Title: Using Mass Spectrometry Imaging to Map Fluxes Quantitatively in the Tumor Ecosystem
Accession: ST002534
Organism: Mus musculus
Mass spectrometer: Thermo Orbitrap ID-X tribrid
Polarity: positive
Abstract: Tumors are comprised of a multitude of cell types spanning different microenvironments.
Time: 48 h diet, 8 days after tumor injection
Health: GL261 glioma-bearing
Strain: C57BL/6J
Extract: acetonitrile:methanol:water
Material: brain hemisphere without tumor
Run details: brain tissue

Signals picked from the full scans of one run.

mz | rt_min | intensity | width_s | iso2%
402.021 | 7.77 | 1.6e4 | 12 | -
116.143 | 7.77 | 1.6e4 | 33 | -
543.991 | 7.77 | 1.1e4 | 12 | -
540.029 | 7.77 | 1.1e4 | 12 | -
152.054 | 7.77 | 9.7e3 | 17 | -
506.006 | 7.77 | 9.1e3 | 14 | -
364.051 | 7.77 | 9.1e3 | 8 | -
562.011 | 7.77 | 8.5e3 | 12 | -
132.102 | 7.77 | 8.4e3 | 18 | -
131.118 | 7.77 | 8.2e3 | 48 | -
188.070 | 7.77 | 7.1e3 | 54 | -
120.066 | 7.77 | 6.2e3 | 14 | -
430.011 | 7.77 | 6.2e3 | 12 | -
565.973 | 7.77 | 6.1e3 | 12 | -
486.007 | 7.77 | 5.4e3 | 12 | -
74.060 | 7.77 | 4.7e3 | 33 | -
424.003 | 7.77 | 4.2e3 | 12 | -
290.146 | 7.77 | 4.2e3 | 12 | -
154.086 | 7.77 | 4.2e3 | 140 | -
581.986 | 7.77 | 4.0e3 | 10 | -
575.153 | 7.77 | 3.9e3 | 14 | -
127.087 | 7.77 | 3.9e3 | 79 | -
527.988 | 7.77 | 3.7e3 | 10 | -
279.155 | 7.77 | 3.6e3 | 18 | -
427.378 | 7.77 | 3.3e3 | 71 | -
183.102 | 7.77 | 2.3e3 | 16 | -
105.055 | 7.77 | 2.1e3 | 21 | -
213.073 | 7.81 | 3.0e4 | 46 | -
141.051 | 7.81 | 3.6e3 | 18 | -
291.068 | 7.81 | 3.6e3 | 14 | -
332.331 | 7.81 | 2.1e3 | 16 | -
190.067 | 7.81 | 2.0e3 | 16 | -
538.084 | 7.84 | 9.2e3 | 10 | -
106.086 | 7.87 | 1.9e4 | 18 | -
93.040 | 7.87 | 1.6e4 | 10 | -
90.091 | 7.87 | 1.2e4 | 12 | -
242.907 | 7.87 | 5.9e3 | 19 | -
298.903 | 7.87 | 5.5e3 | 19 | -
186.912 | 7.87 | 2.7e3 | 19 | -
198.953 | 7.90 | 1.2e4 | 19 | -
360.996 | 7.90 | 1.2e4 | 12 | -
114.091 | 7.90 | 1.1e4 | 8 | -
164.930 | 7.90 | 9.7e3 | 16 | -
157.080 | 7.90 | 9.6e3 | 31 | -
88.076 | 7.90 | 9.3e3 | 25 | -
278.125 | 7.90 | 7.1e3 | 14 | -
265.056 | 7.90 | 5.6e3 | 14 | -
80.045 | 7.90 | 4.9e3 | 86 | -
290.098 | 7.90 | 3.9e3 | 12 | -
283.019 | 7.94 | 4.7e4 | 12 | -
299.085 | 7.94 | 3.1e4 | 10 | -
88.111 | 7.94 | 2.6e4 | 17 | -
98.984 | 7.94 | 2.3e4 | 12 | -
305.001 | 7.94 | 1.8e4 | 16 | -
128.954 | 7.94 | 1.8e4 | 23 | -
339.014 | 7.94 | 1.2e4 | 12 | -
123.964 | 7.94 | 1.1e4 | 37 | -
321.067 | 7.94 | 6.8e3 | 8 | -
132.102 | 7.94 | 6.2e3 | 15 | -
133.063 | 7.94 | 5.8e3 | 21 | -
375.115 | 7.94 | 4.4e3 | 10 | -
233.915 | 7.94 | 3.8e3 | 44 | -
326.983 | 7.94 | 2.9e3 | 8 | -
243.074 | 7.97 | 1.0e4 | 17 | -
103.956 | 7.97 | 5.8e3 | 124 | -
115.123 | 7.97 | 3.8e3 | 44 | -
105.954 | 7.97 | 3.1e3 | 27 | -
529.985 | 8.00 | 3.4e4 | 12 | -
709.791 | 8.00 | 1.6e4 | 15 | -
263.087 | 8.00 | 1.5e4 | 25 | -
551.967 | 8.00 | 1.1e4 | 14 | -
589.952 | 8.00 | 7.8e3 | 8 | -
589.010 | 8.00 | 6.6e3 | 12 | -
261.121 | 8.00 | 5.1e3 | 48 | -
144.927 | 8.00 | 3.9e3 | 17 | -
276.921 | 8.00 | 2.6e3 | 16 | -
234.073 | 8.00 | 2.6e3 | 25 | -
234.077 | 8.03 | 3.0e4 | 54 | -
242.642 | 8.03 | 2.9e4 | 12 | -
744.083 | 8.03 | 2.8e4 | 10 | -
529.972 | 8.03 | 1.5e4 | 12 | -
164.930 | 8.03 | 8.0e3 | 8 | -
621.696 | 8.03 | 7.8e3 | 10 | -
567.970 | 8.03 | 7.2e3 | 12 | -
142.948 | 8.03 | 7.2e3 | 10 | -
551.954 | 8.03 | 5.0e3 | 8 | -
333.058 | 8.03 | 3.2e3 | 8 | -
360.868 | 8.03 | 2.8e3 | 16 | -
259.042 | 8.06 | 2.9e4 | 10 | -
709.935 | 8.06 | 2.6e4 | 21 | -
83.060 | 8.06 | 2.0e4 | 54 | -
112.051 | 8.06 | 1.8e4 | 31 | -
93.045 | 8.06 | 1.6e4 | 27 | -
114.091 | 8.06 | 1.5e4 | 15 | -
249.072 | 8.06 | 1.3e4 | 10 | -
710.365 | 8.06 | 1.3e4 | 14 | -
95.060 | 8.06 | 1.2e4 | 21 | -
205.118 | 8.06 | 1.2e4 | 10 | -
90.091 | 8.06 | 1.2e4 | 12 | -
121.086 | 8.06 | 1.1e4 | 19 | -
828.089 | 8.06 | 1.1e4 | 17 | -
621.444 | 8.06 | 8.7e3 | 17 | -
72.081 | 8.06 | 8.4e3 | 25 | -
250.051 | 8.06 | 7.8e3 | 29 | -
132.056 | 8.06 | 7.3e3 | 25 | -
115.087 | 8.06 | 7.1e3 | 56 | -
123.100 | 8.06 | 6.2e3 | 10 | -
621.068 | 8.06 | 5.9e3 | 19 | -
163.133 | 8.06 | 5.7e3 | 15 | -
354.908 | 8.06 | 5.5e3 | 21 | -
240.142 | 8.06 | 5.3e3 | 98 | -
133.063 | 8.06 | 4.6e3 | 15 | -
154.061 | 8.06 | 3.3e3 | 98 | -
340.884 | 8.06 | 3.0e3 | 21 | -
173.080 | 8.06 | 2.6e3 | 13 | -
138.091 | 8.10 | 2.2e4 | 10 | -
238.038 | 8.10 | 1.9e4 | 10 | -
173.478 | 8.10 | 1.7e4 | 17 | -
709.649 | 8.10 | 7.7e3 | 27 | -
621.194 | 8.10 | 6.1e3 | 15 | -
86.096 | 8.10 | 5.9e3 | 13 | -
106.052 | 8.10 | 5.9e3 | 29 | -
347.058 | 8.10 | 5.1e3 | 10 | -
275.037 | 8.10 | 4.9e3 | 12 | -
539.122 | 8.10 | 4.9e3 | 10 | -
299.110 | 8.10 | 4.0e3 | 45 | -
149.023 | 8.10 | 3.6e3 | 46 | -
193.143 | 8.10 | 3.5e3 | 81 | -
198.185 | 8.10 | 2.1e3 | 27 | -
84.044 | 8.13 | 4.1e4 | 8 | -
349.062 | 8.13 | 3.4e4 | 10 | -
538.168 | 8.13 | 2.9e4 | 10 | -
710.078 | 8.13 | 2.5e4 | 19 | -
287.087 | 8.13 | 2.5e4 | 10 | -
202.180 | 8.13 | 2.1e4 | 85 | -
710.221 | 8.13 | 1.8e4 | 13 | -
350.156 | 8.13 | 1.7e4 | 10 | -
621.319 | 8.13 | 1.5e4 | 19 | -
408.162 | 8.13 | 1.5e4 | 10 | -
149.064 | 8.13 | 1.4e4 | 12 | -
269.077 | 8.13 | 1.3e4 | 10 | -
102.055 | 8.13 | 1.2e4 | 10 | -
158.045 | 8.13 | 1.2e4 | 8 | -
123.964 | 8.13 | 1.1e4 | 15 | -
371.044 | 8.13 | 9.7e3 | 8 | -
230.964 | 8.13 | 9.5e3 | 10 | -
241.082 | 8.13 | 8.8e3 | 8 | -
827.922 | 8.13 | 7.1e3 | 25 | -
103.075 | 8.13 | 6.7e3 | 13 | -
306.095 | 8.13 | 6.6e3 | 12 | -
447.029 | 8.13 | 6.0e3 | 8 | -
286.959 | 8.13 | 5.8e3 | 8 | -
131.053 | 8.13 | 4.9e3 | 8 | -
164.920 | 8.13 | 4.5e3 | 10 | -
113.107 | 8.13 | 4.4e3 | 13 | -
118.086 | 8.13 | 4.3e3 | 19 | -
147.984 | 8.13 | 3.2e3 | 50 | -
80.024 | 8.13 | 3.1e3 | 41 | -
69.033 | 8.13 | 2.7e3 | 13 | -
105.070 | 8.13 | 2.7e3 | 10 | -
162.009 | 8.13 | 2.7e3 | 23 | -
212.092 | 8.16 | 4.6e4 | 37 | -
319.064 | 8.16 | 3.6e4 | 8 | -
635.141 | 8.16 | 1.6e4 | 10 | -
190.107 | 8.16 | 1.5e4 | 23 | -
208.982 | 8.16 | 1.3e4 | 8 | -
289.053 | 8.16 | 1.1e4 | 10 | -
621.569 | 8.16 | 9.9e3 | 21 | -
363.151 | 8.16 | 7.5e3 | 8 | -
264.977 | 8.16 | 7.0e3 | 12 | -
99.055 | 8.16 | 6.8e3 | 12 | -
276.144 | 8.16 | 5.9e3 | 97 | -
118.065 | 8.16 | 5.4e3 | 105 | -
124.087 | 8.16 | 4.9e3 | 44 | -
235.913 | 8.16 | 3.5e3 | 101 | -
204.088 | 8.16 | 2.8e3 | 35 | -
239.135 | 8.16 | 2.7e3 | 25 | -
198.149 | 8.16 | 2.7e3 | 43 | -
307.083 | 8.19 | 2.3e4 | 10 | -
158.154 | 8.19 | 1.6e4 | 29 | -
669.079 | 8.19 | 1.5e4 | 8 | -
259.092 | 8.19 | 1.0e4 | 8 | -
132.102 | 8.19 | 7.4e3 | 33 | -
377.069 | 8.19 | 6.6e3 | 8 | -
671.074 | 8.19 | 6.1e3 | 12 | -
590.090 | 8.19 | 5.4e3 | 10 | -
298.912 | 8.19 | 4.3e3 | 19 | -
276.196 | 8.19 | 4.2e3 | 54 | -
710.508 | 8.19 | 3.8e3 | 29 | -
124.059 | 8.19 | 3.1e3 | 56 | -
220.935 | 8.22 | 2.3e4 | 10 | -
276.930 | 8.22 | 1.9e4 | 10 | -
138.091 | 8.22 | 1.7e4 | 12 | -
258.920 | 8.22 | 1.2e4 | 10 | -
145.134 | 8.22 | 1.2e4 | 37 | -
100.076 | 8.22 | 7.3e3 | 31 | -
88.076 | 8.22 | 7.2e3 | 17 | -
314.915 | 8.22 | 6.7e3 | 21 | -
438.855 | 8.22 | 6.4e3 | 6 | -
279.071 | 8.22 | 5.0e3 | 12 | -
